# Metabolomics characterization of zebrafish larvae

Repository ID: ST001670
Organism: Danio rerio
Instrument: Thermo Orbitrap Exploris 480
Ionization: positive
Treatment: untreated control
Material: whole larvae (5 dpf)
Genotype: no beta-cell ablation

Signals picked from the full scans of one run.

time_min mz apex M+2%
10.63 189.160 1.8e6 -
10.73 118.086 1.2e6 -
10.73 272.018 8.4e5 42
10.74 189.135 1.3e6 -
10.76 147.113 1.3e6 -
10.78 118.086 1.2e6 -
10.79 175.119 1.1e7 -
10.79 185.127 2.2e6 -
10.85 81.045 7.9e5 -
10.97 118.086 1.2e6 -
11.04 81.045 7.2e5 -
11.06 206.152 1.7e6 -
11.58 118.086 1.2e6 -
12.19 165.051 8.7e5 -
12.24 118.086 1.4e6 -
12.32 181.029 8.4e5 -
